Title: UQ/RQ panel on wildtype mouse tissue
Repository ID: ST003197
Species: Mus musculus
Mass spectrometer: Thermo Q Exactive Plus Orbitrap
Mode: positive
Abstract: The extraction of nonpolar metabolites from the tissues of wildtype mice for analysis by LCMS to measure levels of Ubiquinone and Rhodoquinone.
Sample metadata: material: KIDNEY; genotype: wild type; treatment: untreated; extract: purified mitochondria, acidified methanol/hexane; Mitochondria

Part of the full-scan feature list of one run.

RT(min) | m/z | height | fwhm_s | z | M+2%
6.11 | 818.725 | 2.5e5 | 7 | 1 | 20
6.11 | 865.661 | 2.4e5 | 9 | 1 | 27
6.12 | 896.770 | 1.5e6 | 9 | 1 | 24
6.12 | 917.695 | 5.0e5 | 9 | 1 | 30
6.15 | 901.726 | 1.0e6 | 9 | 1 | 21
6.18 | 875.710 | 8.2e5 | 10 | 1 | 19
6.18 | 758.223 | 6.2e5 | 7 | 1 | 63
6.19 | 870.755 | 1.4e6 | 11 | 1 | 21
6.20 | 891.676 | 4.6e5 | 9 | 1 | 32
6.24 | 808.668 | 1.0e6 | 5 | 1 | 20
6.27 | 948.803 | 3.0e5 | 6 | 1 | 38
6.28 | 922.787 | 6.4e5 | 7 | 1 | 36
6.29 | 892.813 | 2.3e5 | 7 | 1 | 27
6.30 | 980.279 | 1.8e5 | 39 | 1 | 94
6.39 | 885.671 | 6.2e5 | 6 | 1 | 23
6.40 | 880.720 | 8.6e5 | 7 | 1 | 22
6.40 | 863.695 | 5.6e5 | 7 | 1 | 25
6.47 | 948.803 | 3.0e5 | 6 | 1 | -
6.47 | 943.716 | 2.8e5 | 7 | 1 | 32
6.47 | 953.757 | 2.6e5 | 8 | 1 | 33
6.48 | 922.788 | 6.3e5 | 6 | 1 | -
6.48 | 927.741 | 6.1e5 | 8 | 1 | 24
6.51 | 901.727 | 3.7e5 | 7 | 1 | -
6.54 | 919.714 | 5.2e5 | 10 | 1 | 32
6.55 | 630.619 | 2.3e5 | 9 | 1 | -
6.56 | 903.741 | 1.2e6 | 10 | 1 | 22
6.57 | 898.786 | 1.7e6 | 8 | 1 | 25
6.58 | 872.771 | 2.1e6 | 9 | 1 | 21
6.58 | 846.756 | 9.9e5 | 8 | 1 | 21
6.59 | 851.711 | 5.7e5 | 10 | 1 | 18
6.61 | 820.739 | 3.0e5 | 9 | 1 | 20
6.61 | 867.684 | 2.6e5 | 15 | - | -
6.62 | 877.726 | 1.5e6 | 11 | 1 | 19
6.62 | 893.699 | 6.3e5 | 14 | - | -
6.62 | 895.705 | 1.7e5 | 14 | 1 | -
6.63 | 825.696 | 2.0e5 | 9 | 1 | 19
6.65 | 894.702 | 4.2e5 | 14 | - | -
6.79 | 924.804 | 3.9e5 | 9 | 1 | -
6.79 | 945.730 | 2.1e5 | 10 | 1 | 32
6.80 | 929.757 | 2.7e5 | 11 | 1 | -
6.86 | 886.790 | 2.4e5 | 8 | 1 | -
6.86 | 891.742 | 1.8e5 | 8 | 1 | -
6.87 | 860.773 | 2.6e5 | 7 | 1 | -
6.87 | 865.728 | 2.2e5 | 7 | 1 | -
7.03 | 921.730 | 5.0e5 | 12 | 1 | 28
7.04 | 905.757 | 1.1e6 | 10 | 1 | 21
7.07 | 900.802 | 1.7e6 | 8 | 1 | 25
7.07 | 601.525 | 1.8e5 | 7 | 1 | -
7.10 | 874.787 | 2.3e6 | 9 | 1 | 21
7.12 | 879.742 | 1.4e6 | 12 | 1 | 21
7.14 | 895.715 | 6.2e5 | 16 | 1 | 29
7.15 | 848.771 | 1.1e6 | 12 | 1 | 19
7.15 | 832.241 | 2.0e5 | 10 | 1 | 69
7.19 | 810.684 | 2.1e5 | 23 | 1 | 23
7.19 | 822.757 | 1.9e5 | 11 | 1 | -
7.20 | 853.726 | 8.4e5 | 11 | 1 | 19
7.20 | 827.712 | 1.7e5 | 10 | 1 | 15
7.23 | 869.700 | 4.5e5 | 11 | 1 | 25
7.36 | 640.589 | 3.7e5 | 27 | 1 | -
7.45 | 888.803 | 2.5e5 | 10 | 1 | 28
7.45 | 893.757 | 2.2e5 | 9 | 1 | -
7.48 | 867.744 | 1.8e5 | 10 | 1 | -
7.50 | 862.788 | 1.9e5 | 10 | 1 | -
7.68 | 923.748 | 4.9e5 | 13 | 1 | 27
7.70 | 933.789 | 1.8e5 | 9 | 1 | 21
7.71 | 907.773 | 8.7e5 | 13 | 1 | 22
7.73 | 902.818 | 8.7e5 | 10 | 1 | 26
7.76 | 876.802 | 1.0e6 | 10 | 1 | 22
7.76 | 897.731 | 5.5e5 | 17 | - | -
7.79 | 881.759 | 9.1e5 | 15 | 1 | 21
7.80 | 898.737 | 3.5e5 | 17 | - | -
7.86 | 850.787 | 4.1e5 | 15 | 1 | 20
7.89 | 855.742 | 5.1e5 | 13 | 1 | 20
7.91 | 872.719 | 1.8e5 | 15 | 1 | 13
7.95 | 871.716 | 2.9e5 | 15 | - | -
8.05 | 668.620 | 4.8e5 | 11 | 1 | 13
8.14 | 638.607 | 2.5e5 | 22 | - | -
8.19 | 696.651 | 3.7e5 | 24 | 1 | 14
8.19 | 666.640 | 2.1e5 | 33 | - | -
8.19 | 808.460 | 1.7e5 | 2 | - | -
8.42 | 808.460 | 1.7e5 | 3 | - | -
8.47 | 680.481 | 2.0e5 | 111 | - | -
8.48 | 808.485 | 1.7e5 | 3 | - | -
8.69 | 909.791 | 3.5e5 | 13 | - | -
8.70 | 904.835 | 3.2e5 | 12 | 1 | -
8.70 | 910.795 | 2.5e5 | 12 | 1 | -
8.71 | 925.764 | 3.1e5 | 14 | 1 | 30
8.84 | 883.776 | 2.2e5 | 14 | - | -
8.86 | 899.748 | 2.4e5 | 13 | 1 | 35
8.89 | 878.819 | 1.9e5 | 15 | - | -
9.00 | 808.460 | 1.8e5 | 1 | - | -
9.06 | 808.486 | 1.8e5 | 4 | - | -
9.11 | 808.460 | 1.8e5 | 1 | - | -
9.22 | 808.484 | 1.8e5 | 33 | - | -
9.29 | 668.621 | 1.8e5 | 35 | - | -
9.68 | 834.497 | 2.9e5 | 47 | 1 | -
9.69 | 812.517 | 1.7e6 | 3 | 1 | -
9.69 | 786.499 | 1.6e6 | 4 | 1 | -
9.69 | 608.385 | 5.9e5 | 1 | 1 | 8
9.69 | 828.545 | 5.7e5 | 2 | 1 | -
9.69 | 652.411 | 4.0e5 | 1 | 1 | 9
9.69 | 696.435 | 2.4e5 | 1 | 1 | -
9.70 | 613.341 | 1.7e5 | 1 | - | -
9.70 | 836.615 | 1.5e6 | 3 | - | -
9.70 | 764.522 | 2.8e7 | 3 | 1 | -
9.70 | 790.538 | 2.5e7 | 3 | 1 | -
9.70 | 722.512 | 1.9e6 | 3 | 1 | -
9.70 | 898.727 | 4.5e5 | 6 | 1 | -
9.70 | 926.756 | 3.9e5 | 3 | 1 | -
9.70 | 804.595 | 3.5e5 | 1 | - | -
9.70 | 838.621 | 2.6e5 | 2 | - | -
9.71 | 623.502 | 1.4e6 | 3 | 1 | -
9.71 | 649.517 | 1.0e6 | 3 | 1 | -
9.71 | 805.991 | 7.7e5 | 2 | - | -
9.71 | 885.452 | 3.7e5 | 3 | - | -
9.71 | 820.008 | 2.8e5 | 2 | - | -
9.71 | 815.527 | 2.3e5 | 4 | - | -
9.71 | 764.812 | 1.9e5 | 3 | - | -
9.71 | 806.984 | 7.6e5 | 3 | - | -
9.71 | 792.975 | 5.4e5 | 2 | - | -
9.71 | 818.998 | 3.6e5 | 2 | 2 | -
9.71 | 834.442 | 3.9e5 | 2 | 2 | -
9.71 | 772.526 | 2.4e6 | 3 | - | -
9.71 | 821.438 | 1.7e6 | 2 | - | -
9.71 | 847.455 | 1.5e6 | 2 | - | -
9.71 | 846.453 | 9.5e5 | 3 | - | -
9.71 | 802.480 | 3.6e5 | 2 | - | -
9.71 | 851.456 | 2.0e5 | 3 | - | -
9.71 | 739.511 | 5.9e5 | 3 | - | -
9.71 | 770.504 | 4.0e5 | 3 | 1 | -
9.71 | 821.940 | 3.4e5 | 2 | - | -
9.71 | 828.544 | 3.4e5 | 2 | - | -
9.71 | 857.416 | 2.6e5 | 4 | - | -
9.71 | 884.427 | 2.1e5 | 4 | - | -
9.71 | 833.942 | 1.7e5 | 2 | - | -
9.72 | 893.458 | 2.3e5 | 3 | - | -
9.72 | 847.956 | 1.8e5 | 2 | - | -
9.72 | 793.987 | 1.1e6 | 2 | 2 | -
9.72 | 820.437 | 1.0e6 | 3 | - | -
9.72 | 872.710 | 3.0e5 | 7 | - | -
9.72 | 971.370 | 2.0e5 | 2 | 1 | -
9.72 | 910.499 | 1.7e5 | 3 | - | -
9.72 | 822.444 | 1.9e6 | 3 | 1 | -
9.72 | 738.507 | 1.3e6 | 3 | - | -
9.72 | 773.530 | 1.2e6 | 3 | - | -
9.72 | 848.457 | 1.1e6 | 3 | 1 | 28
9.72 | 805.442 | 8.5e5 | 3 | - | -
9.72 | 780.982 | 7.6e5 | 2 | - | -
9.72 | 835.442 | 6.1e5 | 3 | 1 | 27
9.72 | 797.996 | 5.1e5 | 2 | - | -
9.72 | 822.945 | 4.2e5 | 2 | 1 | -
9.72 | 770.519 | 4.2e5 | 2 | - | -
9.72 | 809.931 | 3.8e5 | 2 | - | -
9.72 | 802.496 | 3.4e5 | 2 | - | -
9.72 | 803.488 | 2.9e5 | 3 | - | -
9.72 | 835.951 | 2.8e5 | 2 | 2 | -
9.72 | 728.558 | 2.5e5 | 4 | - | -
9.72 | 810.960 | 2.4e5 | 1 | - | -
9.72 | 754.562 | 2.2e5 | 2 | - | -
9.72 | 714.508 | 2.2e5 | 3 | - | -
9.72 | 811.472 | 2.1e5 | 1 | - | -
9.72 | 834.597 | 1.9e5 | 1 | - | -
9.72 | 829.448 | 1.9e5 | 2 | - | -
9.72 | 924.746 | 1.7e5 | 3 | - | -
9.72 | 797.436 | 1.5e6 | 3 | 1 | 24
9.72 | 781.471 | 7.3e5 | 2 | - | -
9.72 | 768.981 | 4.8e5 | 2 | - | -
9.72 | 826.449 | 4.1e5 | 2 | 2 | -
9.72 | 946.357 | 2.4e5 | 2 | - | -
9.72 | 753.542 | 2.2e5 | 4 | - | -
9.72 | 970.367 | 2.1e5 | 2 | - | -
9.72 | 859.436 | 4.6e5 | 4 | - | -
9.72 | 804.575 | 3.1e5 | 1 | - | -
9.72 | 883.428 | 2.9e5 | 4 | - | -
9.72 | 852.454 | 1.9e5 | 2 | 2 | -
9.72 | 825.952 | 1.8e5 | 2 | - | -
9.73 | 781.989 | 8.6e5 | 2 | - | -
9.73 | 795.488 | 4.3e5 | 2 | - | -
9.73 | 780.554 | 3.8e5 | 1 | - | -
9.73 | 798.998 | 3.4e5 | 2 | - | -
9.73 | 807.990 | 3.4e5 | 2 | - | -
9.73 | 809.447 | 3.0e5 | 2 | - | -
9.73 | 865.440 | 1.9e5 | 16 | - | -
9.73 | 824.452 | 8.2e5 | 3 | 1 | -
9.73 | 752.539 | 5.8e5 | 4 | - | -
9.73 | 777.553 | 4.6e5 | 17 | - | -
9.73 | 772.986 | 4.2e5 | 2 | 1 | -
9.73 | 784.987 | 4.1e5 | 2 | - | -
9.73 | 843.441 | 4.0e5 | 3 | - | -
9.73 | 844.433 | 3.1e5 | 2 | - | -
9.73 | 802.015 | 2.4e5 | 2 | - | -
9.73 | 769.984 | 2.2e5 | 2 | 1 | -
9.73 | 796.000 | 2.2e5 | 2 | - | -
9.73 | 803.499 | 2.2e5 | 1 | - | -
9.73 | 900.739 | 8.5e5 | 6 | 1 | 17
9.73 | 796.575 | 4.1e5 | 2 | - | -
9.73 | 607.508 | 3.7e5 | 8 | 1 | -
9.73 | 802.476 | 3.4e5 | 1 | - | -
9.73 | 782.982 | 3.2e5 | 2 | 1 | -
9.73 | 740.743 | 2.1e5 | 4 | - | -
